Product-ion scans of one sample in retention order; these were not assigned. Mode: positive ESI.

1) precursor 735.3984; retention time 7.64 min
[735.3907]=100.0,[615.4424]=31.8,
[616.4432]=11.0,[634.4552]=10.4,
[635.4675]=6.5,[655.4828]=5.5,
[391.2816]=3.6,[655.5171]=3.3,
[523.3823]=3.1,[631.4403]=3.1,
[636.4683]=3.1,[672.3491]=3.1,
[243.1273]=2.9,[285.2680]=2.9

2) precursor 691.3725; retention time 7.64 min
[691.3640]=100.0,[571.4184]=33.1,
[572.4139]=10.5,[589.4203]=7.1,
[329.3035]=6.2,[285.2758]=5.8,
[611.4697]=5.7,[265.1155]=5.5,
[591.4212]=5.5,[195.0594]=5.4,
[309.1293]=5.2,[590.4362]=5.0,
[612.4739]=4.8,[689.4772]=4.3

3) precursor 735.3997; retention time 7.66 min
[735.3926]=100.0,[615.4415]=29.2,
[634.4457]=12.8,[655.4952]=11.5,
[635.4589]=11.0,[616.4404]=8.2,
[309.2782]=6.4,[617.4354]=6.3,
[237.0720]=5.4,[733.4609]=4.7,
[636.4554]=4.6,[656.4984]=4.4,
[283.1118]=3.7,[388.2193]=3.7

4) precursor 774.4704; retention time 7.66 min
[677.4805]=100.0,[678.4828]=44.0,
[679.4904]=10.1,[673.5287]=5.1,
[659.4704]=4.7

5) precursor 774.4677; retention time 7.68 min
[677.4797]=100.0,[678.4843]=37.1,
[679.4788]=7.8,[365.1342]=7.2,
[659.4811]=6.6,[673.5377]=5.7,
[177.1230]=5.5,[341.1510]=5.1,
[277.0888]=4.9,[317.3350]=4.9,
[771.5273]=4.9,[241.0824]=4.7,
[358.0436]=4.7,[501.3000]=4.7

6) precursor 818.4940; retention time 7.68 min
[721.5068]=100.0,[722.5104]=45.0,
[723.5119]=17.5,[718.5492]=10.0,
[365.1313]=7.3,[716.5634]=6.6,
[402.2444]=6.4,[297.2568]=5.9,
[717.5513]=5.9,[197.9850]=5.7,
[456.2806]=5.7,[233.0735]=5.5,
[242.1518]=5.5,[271.2750]=5.5

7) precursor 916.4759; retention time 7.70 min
[789.9897]=100.0,[677.9812]=56.6,
[177.0903]=54.9,[916.4749]=48.3,
[321.9288]=42.8,[433.9383]=40.6,
[565.9667]=39.6,[543.9584]=33.5,
[453.9545]=28.6,[178.0938]=26.9,
[229.9173]=24.7,[249.9334]=23.6,
[377.1953]=23.6,[105.0322]=21.4

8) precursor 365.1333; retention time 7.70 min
[365.1357]=100.0,[243.0950]=3.4,
[284.2692]=2.6,[339.2219]=1.9,
[334.3541]=1.9,[363.2749]=1.9,
[220.1321]=1.8,[321.2005]=1.8,
[117.0910]=1.7,[262.8526]=1.7,
[129.0726]=1.6,[297.2157]=1.6,
[359.2750]=1.6,[132.0946]=1.6

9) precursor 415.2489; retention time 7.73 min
[415.2448]=100.0,[143.0699]=9.8,
[107.0693]=9.4,[317.2955]=8.9,
[399.3113]=7.7,[110.1066]=6.8,
[325.0572]=6.3,[341.1913]=5.9,
[97.0640]=5.6,[160.1205]=5.6,
[165.1335]=5.6,[281.2490]=5.6,
[197.1465]=5.4,[398.3139]=5.4

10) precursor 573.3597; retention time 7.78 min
[573.3571]=100.0,[539.4002]=5.3,
[301.1685]=3.9,[540.3732]=3.6,
[111.0809]=3.3,[265.1462]=3.3,
[540.4217]=3.3,[553.7953]=3.3,
[236.9628]=3.0,[251.1512]=3.0,
[359.2143]=3.0,[107.0448]=2.9,
[132.0830]=2.9,[133.0675]=2.9

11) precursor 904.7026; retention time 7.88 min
[173.1541]=100.0,[537.3825]=76.8,
[463.2814]=55.8,[474.3806]=55.8,
[497.3720]=55.8,[141.1151]=51.2,
[168.8954]=51.2,[477.1780]=51.2,
[508.3542]=51.2,[631.3998]=51.2,
[656.4915]=51.2,[349.2525]=48.8,
[437.3300]=48.8,[464.3648]=48.8

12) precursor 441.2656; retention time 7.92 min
[441.2611]=100.0,[361.3287]=16.0,
[151.0966]=12.4,[439.3362]=8.2,
[109.0699]=5.8,[350.2193]=5.5,
[245.2215]=5.3,[121.1009]=5.1,
[159.1131]=5.1,[165.1258]=5.1,
[153.0594]=4.9,[400.0459]=4.9,
[414.9894]=4.9,[110.1024]=4.7

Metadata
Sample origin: Homo sapiens
Acquired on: maXis
Sample: material: skin swab
Dataset: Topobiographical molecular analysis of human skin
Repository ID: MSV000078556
